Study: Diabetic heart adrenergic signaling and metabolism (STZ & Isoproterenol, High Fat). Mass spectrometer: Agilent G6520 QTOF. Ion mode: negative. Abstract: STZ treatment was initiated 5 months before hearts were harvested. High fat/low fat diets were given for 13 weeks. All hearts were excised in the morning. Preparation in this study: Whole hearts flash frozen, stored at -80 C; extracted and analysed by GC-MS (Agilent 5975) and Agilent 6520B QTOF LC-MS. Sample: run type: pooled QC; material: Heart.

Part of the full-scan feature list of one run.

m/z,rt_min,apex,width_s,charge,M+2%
249.014,8.83,1.7e5,38,1,10
124.002,8.85,3.5e6,39,1,5
499.038,8.85,1.4e5,38,1,-
1124.097,8.85,1.8e4,29,1,-
999.085,8.85,1.7e4,31,1,49
626.046,8.86,1.3e4,36,-,-
1187.603,8.86,9.1e3,27,-,-
79.954,8.86,7.9e3,36,-,-
106.976,8.88,6.7e3,37,-,-
625.051,8.90,9.2e3,36,-,-
1044.989,8.91,1.3e4,34,1,-
1198.594,8.93,5.6e3,32,-,-
1023.063,9.01,5.4e3,42,-,-
896.054,9.03,2.7e4,43,1,40
1021.066,9.03,1.2e4,42,-,-
1146.078,9.03,7.5e3,40,-,-
771.042,9.05,4.4e4,46,1,31
646.031,9.05,1.4e4,45,-,-
522.021,9.05,8.0e3,53,-,-
523.016,9.08,1.2e4,51,1,13
521.019,9.10,5.9e4,49,-,-
190.047,9.10,7.7e3,11,1,-
1043.047,9.10,7.3e3,15,1,-
118.047,9.10,6.7e3,44,-,-
888.535,9.10,5.4e3,56,1,-
918.035,9.11,1.1e4,14,1,41
396.007,9.11,9.7e3,49,-,-
668.011,9.13,6.4e3,13,1,26
885.527,9.15,1.4e5,62,1,16
793.024,9.15,2.1e4,14,1,34
270.995,9.16,1.8e5,22,1,10
166.011,9.16,3.5e4,11,-,-
940.017,9.16,6.5e3,11,1,37
1065.028,9.16,5.0e3,11,1,44
543.000,9.18,3.5e4,13,1,24
815.005,9.18,1.3e4,11,1,31
911.540,9.18,6.0e3,99,1,-
417.988,9.21,3.9e4,14,1,15
836.986,9.21,8.1e3,8,1,34
564.981,9.23,2.7e4,11,1,22
711.974,9.25,1.1e4,10,1,26
858.967,9.25,6.1e3,9,1,40
1032.519,9.26,6.9e3,20,1,24
586.035,9.26,6.8e3,11,1,20
328.952,9.26,4.8e3,14,-,-
439.042,9.28,1.9e4,16,1,12
293.051,9.28,7.4e3,25,-,-
475.945,9.28,5.4e3,11,1,48
314.030,9.30,8.7e3,28,-,-
196.022,9.31,1.5e4,11,1,5
151.996,9.31,9.9e3,12,1,-
292.049,9.33,6.8e4,23,-,-
181.959,9.33,1.4e4,36,-,-
496.999,9.33,6.4e3,16,-,-
183.956,9.33,5.4e3,27,-,-
607.090,9.33,5.1e3,15,-,-
178.011,9.35,2.0e4,13,1,7
460.096,9.35,1.5e4,18,1,9
350.006,9.35,1.2e4,22,1,40
109.036,9.36,8.0e3,30,-,-
628.153,9.36,5.2e3,44,-,-
127.046,9.39,6.2e4,28,-,-
174.082,9.39,1.5e4,22,-,-
518.053,9.39,7.0e3,19,1,45
145.056,9.41,5.6e5,26,1,1
373.056,9.41,5.5e3,18,1,-
128.032,9.43,2.3e4,29,-,-
131.077,9.43,2.2e4,23,-,-
313.103,9.44,8.9e4,18,1,3
227.056,9.44,1.5e4,25,1,-
481.150,9.44,1.3e4,14,-,-
342.129,9.44,5.6e3,17,-,-
503.131,9.44,5.4e3,17,1,-
539.111,9.46,7.6e3,17,1,38
203.013,9.48,3.9e4,23,1,35
335.084,9.48,1.9e4,20,1,-
371.060,9.48,1.5e4,18,1,-
393.042,9.51,5.6e3,18,-,-
167.037,9.53,7.3e4,27,1,-
357.066,9.53,8.6e3,20,-,-
249.037,9.53,5.8e3,19,-,-
207.033,9.54,1.1e4,25,-,-
224.994,9.59,9.1e3,24,1,33
568.252,9.64,1.3e4,18,1,-
228.924,9.84,5.0e3,25,-,-
188.932,9.86,1.2e4,26,-,-
122.962,9.86,9.8e3,29,-,-
126.005,9.88,4.9e3,18,-,-
246.889,9.89,6.2e3,27,-,-
141.011,9.94,1.8e4,52,-,-
59.012,9.98,6.7e3,53,-,-
104.031,10.04,7.6e3,24,-,-
325.096,10.16,6.9e3,30,1,-
131.041,10.24,1.1e4,27,1,-
212.013,10.27,5.4e3,28,-,-
154.056,10.31,4.0e4,33,1,-
943.484,10.39,4.8e3,73,1,-
699.456,10.44,6.9e3,25,1,48
94.921,10.46,5.0e3,30,-,-
270.789,10.47,6.2e3,19,-,-
861.527,10.49,1.1e4,32,1,20
92.924,10.49,7.9e3,29,-,-
836.513,10.49,6.9e3,97,-,-
266.795,10.49,5.6e3,18,-,-
869.543,10.49,5.4e3,30,-,-
268.792,10.52,9.1e3,18,-,-
145.047,10.54,3.5e4,11,1,-
300.030,10.54,1.1e4,10,1,7
868.540,10.54,9.5e3,30,-,-
870.539,10.54,4.9e3,29,1,-
834.507,10.56,4.0e4,98,1,-
983.542,10.59,7.2e3,6,1,-
270.967,10.59,5.0e3,5,-,-
122.963,10.67,7.0e3,58,-,-
856.489,10.67,6.4e3,93,-,-
246.890,10.67,5.4e3,32,-,-
188.932,10.69,8.2e3,47,-,-
186.039,10.77,2.8e5,17,-,-
108.986,10.77,8.6e3,15,-,-
148.978,10.77,6.2e3,17,-,-
193.000,10.77,5.7e3,19,1,-
187.036,10.79,1.2e6,17,1,-
201.033,10.79,4.4e4,6,-,-
221.003,10.79,1.3e4,17,1,-
223.012,10.79,7.7e3,11,1,-
87.005,10.79,5.3e3,15,-,-
922.593,10.79,5.2e3,14,1,20
293.024,10.79,4.9e3,11,1,-
115.016,10.80,8.6e4,17,-,-
1010.002,10.80,4.1e4,13,1,5
114.020,10.80,2.1e4,17,-,-
111.002,10.80,8.7e3,16,1,-
171.021,10.80,7.8e3,15,-,-
146.977,10.80,7.4e3,14,-,-
89.021,10.80,6.7e3,14,-,-
103.036,10.85,5.5e3,8,1,-
201.049,10.89,3.7e4,4,-,-
200.054,10.89,7.7e3,8,-,-
181.044,10.89,5.4e3,10,1,-
287.049,10.90,6.4e3,7,1,-
189.034,10.94,2.4e4,6,1,2
965.977,10.99,7.3e3,10,1,-
316.111,11.05,6.4e3,11,1,-
240.078,11.07,7.0e3,10,1,-
452.164,11.07,6.2e3,12,1,14
218.096,11.09,3.9e5,10,1,1
146.076,11.09,2.5e4,10,1,-
322.068,11.09,2.3e4,12,1,9
445.188,11.09,1.7e4,8,1,4
276.054,11.09,8.2e3,10,1,37
226.081,11.09,7.8e3,10,1,-
549.161,11.09,7.4e3,8,1,9
254.072,11.09,7.0e3,12,1,41
437.195,11.09,5.7e3,7,-,-
438.160,11.10,7.9e3,12,1,-
88.037,11.10,6.9e3,10,-,-
321.071,11.10,6.2e3,11,-,-
309.103,11.19,3.7e4,10,1,7
128.030,11.27,6.9e4,10,1,-
150.011,11.27,6.0e3,9,1,-
469.088,11.45,5.3e3,35,-,-
894.571,11.57,5.4e3,153,-,-
892.582,11.58,1.1e4,131,-,-
103.036,11.58,4.9e3,11,-,-
217.075,11.60,1.4e4,11,-,-
131.077,11.62,5.5e3,25,1,-
893.586,11.65,6.2e3,135,-,-
762.486,11.65,6.0e3,171,1,-
173.097,11.67,1.5e4,28,1,-
151.020,11.92,1.8e5,14,1,1
108.016,11.92,9.1e3,15,-,-
225.091,11.96,1.5e4,18,1,-
279.043,12.30,9.2e3,7,-,-
135.024,12.31,7.3e4,10,1,1
381.073,12.31,5.6e3,10,1,-
245.034,12.50,2.2e4,9,1,7
286.050,12.63,3.4e4,10,1,8
166.011,12.63,9.8e3,10,1,7
145.092,12.68,1.6e4,31,1,-
59.011,12.74,9.0e3,111,-,-
220.879,12.98,1.0e4,100,-,-
154.913,13.09,5.7e3,83,-,-
236.852,13.11,1.2e4,86,-,-
324.083,13.39,6.9e3,10,1,-
167.014,13.87,1.7e4,10,1,-
225.945,14.00,4.8e3,9,-,-
169.979,14.02,3.5e4,9,1,9
154.006,14.02,1.5e4,9,1,-
378.927,14.02,8.2e3,6,-,-
362.951,14.02,7.6e3,8,-,-
303.014,14.04,3.3e4,7,1,10
340.969,14.04,8.6e3,6,-,-
324.996,14.04,6.1e3,7,1,-
71.011,14.04,5.1e3,10,-,-
132.025,14.05,2.7e5,10,1,1
114.999,14.05,1.7e4,10,1,-
287.040,14.05,1.5e4,8,1,5
114.015,14.05,6.9e3,10,-,-
88.036,14.05,5.2e3,9,-,-
354.985,14.09,1.3e4,8,1,16
